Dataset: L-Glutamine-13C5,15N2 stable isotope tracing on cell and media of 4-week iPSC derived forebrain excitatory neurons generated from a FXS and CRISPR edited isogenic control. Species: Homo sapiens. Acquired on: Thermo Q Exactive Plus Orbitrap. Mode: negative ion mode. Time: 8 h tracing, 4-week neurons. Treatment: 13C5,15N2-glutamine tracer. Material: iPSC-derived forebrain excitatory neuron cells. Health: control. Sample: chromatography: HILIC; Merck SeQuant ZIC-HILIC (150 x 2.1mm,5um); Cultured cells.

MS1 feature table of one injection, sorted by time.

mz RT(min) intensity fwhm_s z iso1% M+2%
154.061 5.27 4.6e5 14 - - -
201.089 5.27 4.5e5 13 - - -
219.088 5.27 4.5e5 13 - - -
269.116 5.27 4.4e5 6 - - -
207.088 5.27 4.1e5 13 - - -
197.083 5.27 4.1e5 7 - - -
217.073 5.27 4.1e5 7 - - -
146.046 5.27 3.7e5 13 - - -
108.032 5.27 3.5e5 14 - - -
135.038 5.27 3.5e5 13 - - -
216.052 5.27 3.4e5 11 - - -
95.060 5.27 3.3e5 30 - - -
187.081 5.27 3.2e5 13 - - -
281.116 5.27 3.1e5 3 - - -
231.100 5.27 3.0e5 12 - - -
239.069 5.27 2.9e5 6 - - -
181.051 5.27 2.9e5 11 - - -
322.069 5.27 2.9e5 6 - - -
188.082 5.27 2.8e5 14 - - -
141.066 5.27 2.8e5 27 - - -
226.110 5.27 2.7e5 7 - - -
280.095 5.27 2.7e5 5 - - -
259.095 5.27 2.7e5 6 - - -
187.098 5.27 2.7e5 14 - - -
214.109 5.27 2.7e5 13 - - -
170.072 5.27 2.7e5 9 - - -
107.060 5.27 2.6e5 21 - - -
131.060 5.27 2.6e5 13 - - -
168.077 5.27 2.5e5 13 - - -
92.013 5.27 2.5e5 16 - - -
206.068 5.27 2.4e5 13 - - -
284.127 5.27 2.2e5 4 - - -
283.095 5.27 2.2e5 8 - - -
129.045 5.27 2.1e5 6 - - -
256.095 5.27 2.1e5 6 - - -
261.111 5.27 1.8e5 4 - - -
225.078 5.27 1.8e5 4 - - -
280.132 5.27 1.7e5 6 - - -
245.116 5.27 1.7e5 7 - - -
245.104 5.27 1.7e5 4 - - -
298.106 5.27 1.5e5 6 - - -
312.122 5.27 1.5e5 4 - - -
255.064 5.27 1.5e5 4 - - -
268.132 5.27 1.4e5 6 - - -
274.095 5.27 1.4e5 4 - - -
339.133 5.27 1.4e5 4 - - -
266.080 5.27 1.4e5 4 - - -
306.111 5.27 1.4e5 13 - - -
272.079 5.27 1.3e5 4 - - -
224.069 5.27 1.3e5 4 - - -
295.107 5.27 1.3e5 4 - - -
291.112 5.27 1.3e5 4 - - -
272.127 5.27 1.2e5 4 - - -
323.138 5.27 1.2e5 4 - - -
262.095 5.27 1.2e5 7 - - -
245.068 5.27 1.2e5 4 - - -
261.090 5.27 1.2e5 4 - - -
279.111 5.27 1.2e5 4 - - -
284.115 5.27 1.1e5 4 - - -
303.112 5.27 1.1e5 4 - - -
333.122 5.27 1.1e5 4 - - -
295.131 5.27 1.1e5 6 - - -
362.149 5.27 1.0e5 4 - - -
319.143 5.27 1.0e5 4 - - -
289.106 5.27 1.0e5 4 - - -
314.137 5.27 1.0e5 4 - - -
304.132 5.27 1.0e5 6 - - -
229.109 5.27 1.0e5 4 - - -
243.100 5.27 7.4e5 7 - - -
239.105 5.27 6.0e5 7 - - -
241.084 5.27 6.0e5 7 - - -
242.105 5.27 5.8e5 7 - - -
229.084 5.27 5.4e5 7 - - -
226.073 5.27 5.2e5 7 - - -
223.074 5.27 4.3e5 6 - - -
227.105 5.27 4.3e5 7 - - -
232.084 5.27 4.2e5 7 - - -
267.100 5.27 4.0e5 7 - - -
251.105 5.27 3.9e5 7 1 8 -
282.111 5.27 3.7e5 7 - - -
257.116 5.27 3.4e5 8 - - -
264.101 5.27 3.3e5 7 - - -
266.116 5.27 3.2e5 7 - - -
227.068 5.27 3.2e5 6 - - -
249.089 5.27 2.9e5 7 - - -
253.121 5.27 2.8e5 7 - - -
294.111 5.27 2.7e5 6 - - -
254.105 5.27 2.5e5 6 - - -
258.100 5.27 2.5e5 7 - - -
234.099 5.27 2.4e5 7 - - -
229.073 5.27 2.3e5 14 - - -
257.079 5.27 2.3e5 7 - - -
273.111 5.27 2.2e5 14 - - -
238.073 5.27 2.1e5 7 - - -
241.121 5.27 2.0e5 14 - - -
254.116 5.27 1.9e5 9 - - -
224.058 5.27 1.9e5 5 - - -
588.127 5.27 1.9e5 6 1 22 -
221.068 5.27 1.8e5 7 - - -
308.127 5.27 1.8e5 13 - - -
279.100 5.27 1.7e5 5 - - -
248.079 5.27 1.7e5 7 - - -
256.120 5.27 1.6e5 6 - - -
290.116 5.27 1.6e5 6 - - -
233.104 5.27 1.6e5 8 - - -
233.068 5.27 1.5e5 8 - - -
263.105 5.27 1.5e5 8 1 23 -
305.127 5.27 1.5e5 7 - - -
297.111 5.27 1.4e5 6 - - -
324.122 5.27 1.3e5 6 - - -
254.080 5.27 1.2e5 9 - - -
247.095 5.27 1.2e5 6 - - -
115.029 5.29 6.3e5 14 - - -
172.051 5.29 6.3e5 13 - - -
176.057 5.29 6.0e5 16 - - -
162.030 5.29 5.9e5 21 - - -
224.094 5.29 5.3e5 7 - - -
148.062 5.29 5.0e5 21 - - -
94.040 5.29 4.9e5 20 - - -
149.054 5.29 4.4e5 20 - - -
244.084 5.29 4.1e5 7 - - -
122.071 5.29 4.0e5 27 - - -
137.071 5.29 4.0e5 20 - - -
108.044 5.29 3.9e5 21 - - -
137.103 5.29 3.6e5 11 - - -
128.071 5.29 3.3e5 38 - - -
296.127 5.29 3.0e5 7 - - -
158.081 5.29 2.9e5 14 - - -
204.052 5.29 2.9e5 11 - - -
278.116 5.29 2.8e5 9 - - -
256.084 5.29 2.8e5 8 - - -
122.024 5.29 2.7e5 26 - - -
126.019 5.29 2.6e5 18 - - -
268.096 5.29 2.6e5 7 - - -
165.066 5.29 2.4e5 13 - - -
153.066 5.29 2.2e5 13 - - -
250.085 5.29 2.1e5 6 - - -
265.121 5.29 1.9e5 11 - - -
265.085 5.29 1.6e5 4 - - -
228.053 5.29 1.5e5 4 - - -
272.116 5.29 1.4e5 4 - - -
310.143 5.29 1.4e5 4 - - -
287.126 5.29 1.4e5 6 - - -
335.138 5.29 1.3e5 4 - - -
292.133 5.29 1.3e5 10 - - -
292.096 5.29 1.2e5 4 - - -
268.121 5.29 1.2e5 4 - - -
275.090 5.29 1.2e5 4 - - -
310.097 5.30 7.1e5 11 1 15 -
489.035 5.30 9.1e4 6 - - -
80.964 5.32 7.8e5 61 - - -
411.057 5.32 6.0e5 6 1 22 -
121.028 5.32 5.1e5 8 - - -
566.145 5.32 3.7e5 7 1 20 -
373.093 5.32 2.8e5 7 - - -
148.043 5.32 2.3e5 11 - - -
419.043 5.32 1.3e5 4 - - -
530.240 5.34 6.4e5 8 1 26 -
112.039 5.34 4.9e5 21 - - -
196.072 5.34 4.6e5 10 - - -
84.044 5.34 2.0e5 6 - - -
179.057 5.36 7.7e5 13 - - -
98.035 5.36 7.6e5 13 - - -
176.046 5.36 7.6e5 13 - - -
151.061 5.36 7.5e5 20 - - -
133.059 5.36 7.3e5 25 - - -
151.050 5.36 7.3e5 20 - - -
104.024 5.36 7.3e5 13 - - -
115.014 5.36 7.2e5 14 - - -
230.104 5.36 7.1e5 3 - - -
110.024 5.36 7.0e5 26 - - -
177.041 5.36 6.9e5 13 - - -
127.050 5.36 6.9e5 20 - - -
140.045 5.36 6.8e5 20 - - -
176.082 5.36 6.7e5 21 - - -
100.039 5.36 6.5e5 20 - - -
137.046 5.36 6.5e5 14 - - -
118.004 5.36 6.4e5 13 - - -
115.050 5.36 5.9e5 18 - - -
199.073 5.36 5.9e5 21 - - -
170.046 5.36 5.9e5 14 - - -
165.041 5.36 5.8e5 13 - - -
97.003 5.36 5.7e5 13 - - -
218.068 5.36 5.4e5 14 - - -
149.035 5.36 5.3e5 21 - - -
180.077 5.36 5.3e5 20 - - -
230.068 5.36 5.2e5 3 - - -
227.105 5.36 5.0e5 3 - - -
79.029 5.36 5.0e5 14 - - -
124.014 5.36 4.9e5 13 - - -
123.030 5.36 4.6e5 13 - - -
126.030 5.36 4.5e5 14 - - -
246.100 5.36 4.3e5 3 - - -
189.041 5.36 4.3e5 20 - - -
174.041 5.36 4.2e5 11 - - -
192.077 5.36 4.0e5 13 - - -
100.003 5.36 4.0e5 14 - - -
96.032 5.36 4.0e5 4 - - -
116.034 5.36 3.8e5 20 - - -
93.045 5.36 3.8e5 14 - - -
